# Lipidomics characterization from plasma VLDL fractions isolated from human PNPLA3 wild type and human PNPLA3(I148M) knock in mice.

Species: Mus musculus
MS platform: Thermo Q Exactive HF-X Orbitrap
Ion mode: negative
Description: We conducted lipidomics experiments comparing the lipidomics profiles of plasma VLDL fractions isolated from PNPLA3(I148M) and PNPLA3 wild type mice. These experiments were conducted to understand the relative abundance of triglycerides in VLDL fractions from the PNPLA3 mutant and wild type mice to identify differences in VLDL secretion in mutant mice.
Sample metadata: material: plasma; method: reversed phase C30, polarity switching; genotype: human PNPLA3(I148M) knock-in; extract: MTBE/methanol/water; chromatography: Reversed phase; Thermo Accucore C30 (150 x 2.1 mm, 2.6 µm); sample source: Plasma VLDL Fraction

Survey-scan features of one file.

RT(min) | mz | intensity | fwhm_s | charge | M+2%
18.01 | 513.4518 | 6.7e4 | 17 | - | -
18.02 | 362.8761 | 1.0e5 | 51 | - | -
18.02 | 371.9019 | 8.1e4 | 8 | - | -
18.02 | 427.1563 | 6.5e4 | 33 | - | -
18.04 | 568.8932 | 9.1e4 | 21 | - | -
18.04 | 342.0534 | 8.1e4 | 5 | - | -
18.04 | 652.8289 | 7.6e4 | 10 | - | -
18.05 | 317.9655 | 6.9e4 | 5 | - | -
18.05 | 219.0984 | 6.3e4 | 11 | - | -
18.07 | 536.8637 | 1.4e5 | 35 | - | -
18.07 | 264.9345 | 1.0e5 | 29 | - | -
18.07 | 315.1035 | 7.2e4 | 13 | - | -
18.08 | 260.9160 | 7.2e4 | 7 | - | -
18.08 | 772.9594 | 5.7e4 | 4 | - | -
18.10 | 232.9319 | 1.1e5 | 26 | - | -
18.10 | 399.9602 | 9.5e4 | 68 | - | -
18.10 | 372.1271 | 7.7e4 | 23 | - | -
18.11 | 439.8894 | 1.1e5 | 9 | - | -
18.11 | 273.1205 | 8.3e4 | 14 | - | -
18.11 | 212.9878 | 5.4e4 | 8 | - | -
18.12 | 541.4833 | 9.5e4 | 4 | - | -
18.12 | 616.8705 | 8.5e4 | 9 | - | -
18.12 | 371.1688 | 7.4e4 | 8 | - | -
18.12 | 690.9556 | 6.4e4 | 10 | - | -
18.12 | 535.9355 | 5.3e4 | 4 | - | -
18.12 | 485.4216 | 4.8e4 | 4 | - | -
18.14 | 301.1153 | 1.0e5 | 42 | - | -
18.14 | 262.9896 | 8.7e4 | 21 | - | -
18.15 | 224.9854 | 1.5e5 | 20 | - | -
18.15 | 285.9093 | 9.6e4 | 64 | - | -
18.15 | 731.6228 | 9.4e4 | 31 | - | -
18.15 | 304.1268 | 9.1e4 | 4 | - | -
18.15 | 292.0903 | 6.2e4 | 10 | - | -
18.15 | 540.5085 | 5.8e4 | 18 | - | -
18.15 | 208.0494 | 5.5e4 | 18 | - | -
18.17 | 278.1111 | 9.3e4 | 26 | - | -
18.17 | 393.9438 | 5.9e4 | 5 | - | -
18.18 | 249.2140 | 1.1e5 | 11 | - | -
18.18 | 248.8264 | 7.7e4 | 6 | - | -
18.18 | 208.0726 | 7.7e4 | 50 | - | -
18.18 | 374.9072 | 7.1e4 | 13 | - | -
18.18 | 228.9053 | 6.9e4 | 10 | - | -
18.18 | 334.8982 | 6.8e4 | 9 | - | -
18.20 | 248.7297 | 1.6e5 | 11 | - | -
18.20 | 236.9299 | 1.1e5 | 12 | - | -
18.21 | 315.0820 | 9.0e4 | 75 | - | -
18.21 | 239.9028 | 6.2e4 | 6 | - | -
18.23 | 357.1149 | 1.2e5 | 18 | - | -
18.23 | 652.8292 | 8.1e4 | 15 | - | -
18.24 | 758.9420 | 7.7e4 | 11 | - | -
18.26 | 317.9656 | 7.7e4 | 12 | - | -
18.27 | 713.6211 | 7.4e4 | 20 | - | -
18.29 | 624.8602 | 8.9e4 | 9 | - | -
18.29 | 266.9106 | 7.5e4 | 13 | - | -
18.29 | 534.9321 | 5.7e4 | 7 | - | -
18.30 | 238.9320 | 8.9e4 | 11 | - | -
18.30 | 582.8820 | 7.9e4 | 17 | - | -
18.32 | 371.9017 | 1.0e5 | 44 | - | -
18.32 | 756.9452 | 9.2e4 | 36 | - | -
18.32 | 344.0908 | 6.2e4 | 10 | - | -
18.33 | 455.4112 | 9.6e4 | 52 | - | -
18.33 | 484.9550 | 9.5e4 | 45 | - | -
18.33 | 553.5220 | 7.1e4 | 8 | - | -
18.33 | 510.8823 | 5.9e4 | 14 | - | -
18.34 | 231.0485 | 8.7e4 | 51 | - | -
18.34 | 301.5259 | 7.6e4 | 27 | - | -
18.34 | 356.9011 | 7.2e4 | 10 | - | -
18.37 | 224.9820 | 1.4e5 | 18 | - | -
18.37 | 414.1248 | 1.0e5 | 50 | - | -
18.39 | 250.9807 | 9.7e4 | 43 | - | -
18.39 | 743.5953 | 6.6e4 | 14 | - | -
18.40 | 288.9363 | 5.5e4 | 8 | - | -
18.42 | 656.8858 | 7.5e4 | 7 | - | -
18.42 | 538.5287 | 7.2e4 | 9 | - | -
18.42 | 639.5926 | 6.6e4 | 5 | - | -
18.42 | 415.9254 | 5.1e4 | 7 | - | -
18.43 | 446.9065 | 1.6e5 | 18 | - | -
18.43 | 1001.8436 | 1.2e5 | 4 | - | -
18.43 | 736.5864 | 7.8e4 | 15 | - | -
18.45 | 991.9035 | 1.1e5 | 6 | 1 | -
18.46 | 1079.8579 | 1.5e5 | 8 | 1 | -
18.46 | 248.9370 | 1.4e5 | 11 | - | -
18.46 | 554.8740 | 9.3e4 | 74 | - | -
18.46 | 207.9309 | 8.7e4 | 41 | - | -
18.46 | 439.8891 | 8.4e4 | 14 | - | -
18.46 | 273.1206 | 7.7e4 | 18 | - | -
18.46 | 356.9014 | 6.8e4 | 9 | - | -
18.48 | 300.0816 | 1.3e5 | 22 | - | -
18.48 | 262.1238 | 9.1e4 | 14 | - | -
18.48 | 396.8917 | 7.6e4 | 22 | - | -
18.48 | 386.1299 | 7.0e4 | 7 | - | -
18.48 | 500.9060 | 6.8e4 | 7 | - | -
18.48 | 719.5874 | 6.3e4 | 10 | - | -
18.49 | 202.9179 | 1.2e5 | 188 | - | -
18.49 | 642.8072 | 7.0e4 | 8 | - | -
18.49 | 612.5644 | 5.8e4 | 4 | - | -
18.51 | 1029.8709 | 1.1e5 | 16 | - | -
18.51 | 413.0907 | 1.0e5 | 24 | - | -
18.51 | 467.9484 | 9.7e4 | 37 | - | -
18.52 | 524.5135 | 9.2e4 | 10 | - | -
18.52 | 427.1564 | 7.9e4 | 9 | - | -
18.52 | 472.9359 | 7.8e4 | 4 | - | -
18.52 | 593.5895 | 5.2e4 | 9 | - | -
18.53 | 248.8278 | 9.0e4 | 16 | - | -
18.53 | 253.0893 | 8.8e4 | 9 | - | -
18.53 | 313.0467 | 8.2e4 | 18 | - | -
18.53 | 610.8433 | 8.2e4 | 17 | - | -
18.53 | 367.9070 | 7.5e4 | 15 | - | -
18.53 | 228.9055 | 7.3e4 | 9 | - | -
18.55 | 568.8930 | 1.0e5 | 61 | - | -
18.55 | 496.4826 | 9.8e4 | 57 | - | -
18.55 | 582.8823 | 8.1e4 | 14 | - | -
18.55 | 250.9645 | 8.0e4 | 17 | - | -
18.55 | 244.1067 | 5.4e4 | 13 | - | -
18.55 | 404.9297 | 5.1e4 | 10 | - | -
18.56 | 259.9360 | 9.4e4 | 47 | - | -
18.56 | 602.8549 | 6.4e4 | 10 | - | -
18.56 | 414.9848 | 5.7e4 | 9 | - | -
18.56 | 456.8982 | 5.5e4 | 8 | - | -
18.58 | 208.0726 | 8.9e4 | 29 | - | -
18.58 | 550.8806 | 8.6e4 | 43 | - | -
18.58 | 266.9103 | 7.7e4 | 25 | - | -
18.59 | 262.9896 | 8.7e4 | 11 | - | -
18.59 | 264.9344 | 8.7e4 | 18 | - | -
18.59 | 772.9587 | 8.5e4 | 18 | - | -
18.59 | 640.8104 | 6.8e4 | 7 | - | -
18.61 | 762.6023 | 1.2e5 | 45 | - | -
18.61 | 247.7947 | 8.9e4 | 45 | - | -
18.61 | 758.9425 | 8.5e4 | 11 | - | -
18.61 | 288.9363 | 5.0e4 | 4 | - | -
18.62 | 331.1130 | 6.9e4 | 9 | - | -
18.64 | 346.9977 | 1.1e5 | 10 | - | -
18.65 | 249.2200 | 7.4e4 | 8 | - | -
18.67 | 249.0233 | 1.1e5 | 20 | - | -
18.67 | 654.8260 | 1.1e5 | 48 | - | -
18.67 | 731.6224 | 1.1e5 | 9 | - | -
18.67 | 203.0206 | 9.0e4 | 29 | - | -
18.67 | 550.9452 | 7.5e4 | 8 | - | -
18.67 | 623.5996 | 6.0e4 | 6 | - | -
18.67 | 260.9159 | 6.0e4 | 6 | - | -
18.67 | 313.1631 | 5.1e4 | 5 | - | -
18.68 | 425.4005 | 8.9e4 | 78 | - | -
18.68 | 400.1085 | 7.2e4 | 6 | - | -
18.68 | 356.9015 | 7.0e4 | 11 | - | -
18.68 | 472.9362 | 6.9e4 | 5 | - | -
18.68 | 793.6300 | 6.4e4 | 4 | - | -
18.68 | 247.9838 | 5.7e4 | 6 | - | -
18.70 | 540.5088 | 8.7e4 | 55 | - | -
18.70 | 228.9639 | 6.9e4 | 6 | - | -
18.70 | 538.5298 | 6.7e4 | 10 | - | -
18.70 | 457.1671 | 5.9e4 | 11 | - | -
18.71 | 278.1111 | 1.0e5 | 36 | - | -
18.71 | 225.8970 | 6.8e4 | 12 | - | -
18.71 | 397.3692 | 6.6e4 | 5 | - | -
18.72 | 372.1272 | 8.6e4 | 38 | - | -
18.72 | 239.9029 | 5.4e4 | 5 | - | -
18.74 | 342.0538 | 7.8e4 | 13 | - | -
18.74 | 719.5871 | 6.4e4 | 9 | - | -
18.74 | 553.5020 | 6.1e4 | 8 | - | -
18.74 | 229.9376 | 6.1e4 | 11 | - | -
18.75 | 772.9581 | 9.3e4 | 12 | - | -
18.75 | 247.7947 | 8.4e4 | 32 | - | -
18.75 | 292.0904 | 7.9e4 | 23 | - | -
18.75 | 624.8594 | 7.6e4 | 12 | - | -
18.77 | 610.8429 | 9.0e4 | 12 | - | -
18.77 | 238.9319 | 9.0e4 | 33 | - | -
18.77 | 315.1035 | 7.3e4 | 4 | - | -
18.77 | 262.9897 | 6.8e4 | 10 | - | -
18.78 | 300.9763 | 7.2e4 | 12 | - | -
18.78 | 344.0911 | 6.7e4 | 11 | - | -
18.78 | 507.8761 | 5.3e4 | 8 | - | -
18.80 | 329.1584 | 1.3e5 | 89 | - | -
18.80 | 236.1057 | 7.4e4 | 6 | - | -
18.81 | 248.7299 | 1.4e5 | 34 | - | -
18.81 | 230.0975 | 8.2e4 | 78 | - | -
18.81 | 525.4708 | 8.0e4 | 17 | - | -
18.81 | 552.9427 | 7.7e4 | 40 | - | -
18.81 | 920.9530 | 6.5e4 | 9 | - | -
18.83 | 386.1301 | 7.9e4 | 20 | - | -
18.83 | 590.8977 | 5.5e4 | 7 | - | -
18.84 | 540.8583 | 1.1e5 | 26 | - | -
18.84 | 690.9564 | 7.9e4 | 15 | - | -
18.86 | 249.2139 | 1.1e5 | 33 | - | -
18.86 | 793.6291 | 9.8e4 | 10 | - | -
18.86 | 652.8289 | 9.6e4 | 18 | - | -
18.86 | 207.9310 | 6.7e4 | 14 | - | -
18.86 | 314.1091 | 6.6e4 | 12 | - | -
18.86 | 276.1037 | 6.1e4 | 19 | - | -
18.87 | 294.9537 | 1.7e5 | 115 | - | -
18.87 | 496.4825 | 9.9e4 | 24 | - | -
18.87 | 500.9066 | 7.5e4 | 8 | - | -
18.87 | 346.9974 | 7.5e4 | 9 | - | -
18.87 | 428.9638 | 7.4e4 | 18 | - | -
18.89 | 656.8229 | 1.2e5 | 86 | - | -
18.90 | 287.0696 | 9.5e4 | 24 | - | -
18.90 | 536.8641 | 9.1e4 | 45 | - | -
18.90 | 250.9643 | 8.5e4 | 31 | - | -
18.90 | 301.5243 | 6.7e4 | 6 | - | -
18.92 | 225.8970 | 7.1e4 | 4 | - | -
18.93 | 568.5402 | 7.6e4 | 48 | - | -
18.93 | 427.1563 | 7.2e4 | 13 | - | -
18.93 | 238.0078 | 6.7e4 | 12 | - | -
18.94 | 709.6473 | 1.1e5 | 18 | - | -
18.94 | 414.1249 | 8.5e4 | 14 | - | -
18.94 | 566.5608 | 6.8e4 | 8 | - | -
18.94 | 582.9099 | 6.8e4 | 5 | - | -
18.96 | 510.4977 | 1.4e5 | 26 | - | -
18.96 | 249.0232 | 1.3e5 | 13 | - | -
18.96 | 315.0820 | 9.1e4 | 30 | - | -
18.96 | 245.9891 | 8.0e4 | 21 | - | -
18.96 | 228.9053 | 6.2e4 | 9 | - | -
18.97 | 232.9319 | 1.1e5 | 47 | - | -
18.97 | 535.9356 | 6.1e4 | 11 | - | -
18.99 | 467.9484 | 7.7e4 | 34 | - | -
18.99 | 241.0948 | 6.8e4 | 30 | - | -
18.99 | 525.4906 | 6.7e4 | 15 | - | -
19.00 | 235.9192 | 6.3e4 | 6 | - | -
19.00 | 500.9062 | 4.9e4 | 7 | - | -
19.02 | 236.9299 | 1.3e5 | 16 | - | -
19.02 | 920.9520 | 8.7e4 | 9 | - | -
19.02 | 772.9587 | 8.4e4 | 5 | - | -
19.02 | 569.5145 | 6.8e4 | 10 | - | -
19.02 | 428.1018 | 6.7e4 | 21 | - | -
19.02 | 472.9363 | 5.6e4 | 11 | - | -
19.03 | 736.5863 | 9.6e4 | 21 | - | -
19.03 | 538.5294 | 8.4e4 | 27 | - | -
19.03 | 356.9014 | 8.1e4 | 9 | - | -
19.03 | 457.1668 | 7.9e4 | 14 | - | -
19.03 | 244.1067 | 7.1e4 | 24 | - | -
19.03 | 208.0495 | 5.9e4 | 8 | - | -
19.05 | 362.9416 | 1.1e5 | 107 | - | -
19.05 | 315.1035 | 8.9e4 | 9 | - | -
19.05 | 384.0836 | 8.4e4 | 17 | - | -
19.05 | 257.1257 | 7.8e4 | 8 | - | -
19.05 | 239.9028 | 6.5e4 | 5 | - | -
19.05 | 341.1583 | 6.1e4 | 6 | - | -
19.05 | 258.1210 | 5.7e4 | 8 | - | -
19.06 | 623.5993 | 8.6e4 | 10 | - | -
19.06 | 400.1084 | 5.2e4 | 4 | - | -
19.09 | 656.8858 | 1.0e5 | 10 | - | -
19.09 | 482.9577 | 9.3e4 | 21 | - | -
19.09 | 372.1270 | 8.1e4 | 31 | - | -
19.09 | 652.8289 | 7.2e4 | 10 | - | -
19.11 | 227.0282 | 1.1e5 | 91 | - | -
19.11 | 550.8803 | 1.0e5 | 47 | - | -
19.11 | 719.5880 | 9.9e4 | 14 | - | -
19.11 | 731.6228 | 9.5e4 | 31 | - | -
19.11 | 248.9323 | 8.1e4 | 10 | - | -
19.11 | 552.5454 | 8.0e4 | 10 | - | -
19.11 | 262.1237 | 7.5e4 | 12 | - | -
19.11 | 346.9979 | 7.3e4 | 10 | - | -
19.12 | 539.5052 | 2.0e5 | 124 | - | -
19.12 | 550.9453 | 9.9e4 | 12 | - | -
19.14 | 266.9104 | 1.0e5 | 14 | - | -
19.14 | 249.2141 | 8.5e4 | 7 | - | -
19.14 | 253.0892 | 8.2e4 | 17 | - | -
19.14 | 624.8599 | 7.8e4 | 27 | - | -
19.14 | 484.9552 | 6.9e4 | 6 | - | -
19.14 | 286.1163 | 5.6e4 | 9 | - | -
19.15 | 840.9462 | 9.7e4 | 136 | - | -
19.15 | 365.1350 | 7.3e4 | 13 | - | -
19.15 | 439.8891 | 6.5e4 | 7 | - | -
19.17 | 248.8287 | 1.0e5 | 65 | - | -
19.17 | 514.8938 | 9.6e4 | 36 | - | -
19.17 | 236.1057 | 8.4e4 | 9 | - | -
19.17 | 203.0206 | 8.1e4 | 21 | - | -
19.17 | 247.0942 | 5.4e4 | 12 | - | -
19.18 | 428.1016 | 7.7e4 | 6 | - | -
19.18 | 525.4708 | 7.7e4 | 8 | - | -
19.18 | 229.1082 | 7.0e4 | 19 | - | -
19.20 | 225.8972 | 9.4e4 | 6 | - | -
19.20 | 285.9093 | 9.2e4 | 15 | - | -
19.20 | 262.9897 | 8.6e4 | 13 | - | -
19.20 | 427.1568 | 8.5e4 | 5 | - | -
19.20 | 656.8228 | 7.1e4 | 5 | - | -
19.21 | 273.1206 | 8.8e4 | 18 | - | -
19.21 | 314.1091 | 8.6e4 | 20 | - | -
19.23 | 292.0903 | 1.0e5 | 5 | - | -
19.26 | 582.9095 | 5.8e4 | 15 | - | -
19.27 | 793.6301 | 8.0e4 | 31 | - | -
19.27 | 411.3851 | 7.7e4 | 10 | - | -
19.29 | 235.9192 | 6.8e4 | 12 | - | -
19.30 | 245.9892 | 8.9e4 | 11 | - | -
19.30 | 439.8891 | 8.3e4 | 11 | - | -
19.30 | 442.8949 | 5.9e4 | 6 | - | -
19.31 | 414.1249 | 9.9e4 | 10 | - | -
19.31 | 317.9657 | 9.2e4 | 11 | - | -
19.31 | 371.1689 | 7.7e4 | 12 | - | -
19.31 | 543.0268 | 7.5e4 | 6 | - | -
19.31 | 496.4828 | 5.8e4 | 11 | - | -
19.33 | 329.1584 | 9.6e4 | 28 | - | -
19.33 | 569.5144 | 8.1e4 | 12 | - | -
19.34 | 287.0696 | 9.5e4 | 16 | - | -
19.34 | 264.9345 | 9.0e4 | 29 | - | -
19.34 | 201.1131 | 5.7e4 | 6 | - | -
19.36 | 337.9065 | 8.5e4 | 36 | - | -
19.36 | 427.1565 | 7.6e4 | 7 | - | -
19.36 | 540.5085 | 5.4e4 | 11 | - | -
19.37 | 266.9104 | 8.7e4 | 32 | - | -
19.37 | 292.0905 | 7.7e4 | 18 | - | -
19.37 | 500.9066 | 6.9e4 | 19 | - | -
19.39 | 568.8934 | 8.9e4 | 9 | - | -
19.39 | 385.1349 | 7.0e4 | 11 | - | -
19.39 | 640.5960 | 6.6e4 | 16 | - | -
19.39 | 208.0495 | 5.4e4 | 6 | - | -
19.40 | 224.9805 | 1.3e5 | 17 | - | -
19.40 | 208.0726 | 8.6e4 | 48 | - | -
19.40 | 399.9601 | 8.4e4 | 17 | - | -
19.40 | 400.1088 | 6.9e4 | 9 | - | -
19.42 | 553.5221 | 9.8e4 | 51 | - | -
19.42 | 762.6026 | 9.7e4 | 16 | - | -
19.42 | 656.8226 | 9.6e4 | 13 | - | -
19.42 | 920.9520 | 8.9e4 | 11 | - | -
19.42 | 472.9357 | 8.6e4 | 4 | - | -
19.42 | 624.8597 | 8.1e4 | 22 | - | -
19.42 | 285.9093 | 7.6e4 | 9 | - | -
19.42 | 421.9425 | 7.3e4 | 10 | - | -
19.42 | 315.1426 | 5.4e4 | 7 | - | -
19.43 | 250.1604 | 1.0e5 | 92 | - | -
19.43 | 247.7948 | 9.1e4 | 16 | - | -
19.43 | 428.1017 | 7.8e4 | 23 | - | -
19.43 | 246.9777 | 6.4e4 | 9 | - | -
19.43 | 356.9020 | 5.8e4 | 10 | - | -
19.46 | 374.9071 | 8.2e4 | 13 | - | -
19.46 | 253.0893 | 6.9e4 | 6 | - | -
19.48 | 510.4981 | 9.2e4 | 23 | - | -
19.48 | 229.1081 | 5.7e4 | 6 | - | -
19.49 | 524.5136 | 1.0e5 | 98 | - | -
19.49 | 482.9577 | 9.4e4 | 25 | - | -
19.50 | 536.9296 | 1.0e5 | 95 | - | -
19.50 | 248.8309 | 8.3e4 | 27 | - | -
19.50 | 607.6044 | 6.7e4 | 5 | - | -
19.52 | 264.9345 | 1.1e5 | 77 | - | -
19.52 | 425.4005 | 9.5e4 | 48 | - | -
19.53 | 656.8865 | 7.7e4 | 13 | - | -
19.53 | 439.8893 | 7.1e4 | 6 | - | -
19.53 | 209.9263 | 6.8e4 | 9 | - | -
19.53 | 238.0080 | 6.5e4 | 8 | - | -
19.55 | 484.9553 | 8.3e4 | 19 | - | -
19.55 | 482.4670 | 7.3e4 | 5 | - | -
19.55 | 568.5406 | 6.9e4 | 8 | - | -
19.56 | 231.0486 | 8.3e4 | 42 | - | -
19.58 | 496.4828 | 1.1e5 | 14 | - | -
19.58 | 640.5962 | 8.7e4 | 17 | - | -
19.58 | 230.0415 | 8.6e4 | 167 | - | -
19.58 | 581.5547 | 8.5e4 | 8 | - | -
19.58 | 344.0910 | 8.2e4 | 26 | - | -
19.58 | 458.8946 | 6.6e4 | 16 | - | -
19.59 | 543.0274 | 8.5e4 | 13 | - | -
19.59 | 262.1237 | 7.6e4 | 12 | - | -
19.59 | 314.1094 | 7.1e4 | 11 | - | -
19.59 | 397.3692 | 6.8e4 | 10 | - | -
19.61 | 709.6473 | 1.2e5 | 14 | - | -
19.61 | 731.6228 | 1.0e5 | 35 | - | -
19.61 | 250.9644 | 7.7e4 | 18 | - | -
19.62 | 262.9895 | 1.1e5 | 7 | - | -
19.62 | 719.5878 | 8.6e4 | 23 | - | -
19.62 | 259.9358 | 6.7e4 | 8 | - | -
19.64 | 427.1561 | 8.6e4 | 15 | - | -
19.64 | 525.4708 | 7.9e4 | 9 | - | -
19.64 | 212.9878 | 7.2e4 | 8 | - | -
19.64 | 313.1636 | 5.9e4 | 10 | - | -
19.65 | 798.6076 | 1.1e5 | 52 | - | -
19.65 | 249.2140 | 1.0e5 | 28 | - | -
19.65 | 920.9523 | 6.8e4 | 6 | - | -
19.67 | 203.0207 | 8.1e4 | 19 | - | -
19.67 | 656.8236 | 7.8e4 | 11 | - | -
19.67 | 303.1319 | 6.3e4 | 8 | - | -
19.68 | 244.1067 | 7.4e4 | 17 | - | -
19.70 | 372.1272 | 9.9e4 | 18 | - | -
19.70 | 248.8299 | 8.6e4 | 24 | - | -
19.70 | 497.4402 | 6.7e4 | 6 | - | -
19.70 | 235.9192 | 5.9e4 | 5 | - | -
19.70 | 625.5774 | 5.5e4 | 7 | - | -
19.71 | 701.5852 | 1.0e5 | 35 | - | -
19.71 | 248.8271 | 1.0e5 | 30 | - | -
19.71 | 301.5251 | 6.9e4 | 6 | - | -
19.71 | 247.0942 | 5.6e4 | 8 | - | -
19.72 | 317.9658 | 1.1e5 | 19 | - | -
19.72 | 640.8107 | 5.9e4 | 10 | - | -
19.72 | 535.9351 | 5.6e4 | 6 | - | -
19.74 | 250.9644 | 8.3e4 | 14 | - | -
19.77 | 838.9490 | 1.4e5 | 80 | - | -
19.77 | 367.9071 | 1.0e5 | 106 | - | -
19.77 | 719.5875 | 7.7e4 | 8 | - | -
19.77 | 411.3850 | 7.2e4 | 20 | - | -
19.78 | 652.8289 | 8.5e4 | 10 | - | -
19.80 | 233.9308 | 2.0e5 | 33 | - | -
19.80 | 232.9319 | 1.3e5 | 25 | - | -
19.80 | 239.9027 | 6.9e4 | 6 | - | -
19.80 | 621.6202 | 6.3e4 | 8 | - | -
19.81 | 538.5297 | 1.0e5 | 42 | - | -
19.81 | 596.5717 | 8.2e4 | 18 | - | -
19.81 | 484.9552 | 7.3e4 | 11 | - | -
19.81 | 345.9829 | 7.2e4 | 10 | - | -
19.81 | 229.9376 | 6.1e4 | 9 | - | -
19.83 | 294.1795 | 1.1e5 | 26 | - | -
19.84 | 224.9814 | 1.5e5 | 18 | - | -
19.84 | 609.5854 | 7.4e4 | 8 | - | -
19.84 | 247.7942 | 6.8e4 | 18 | - | -
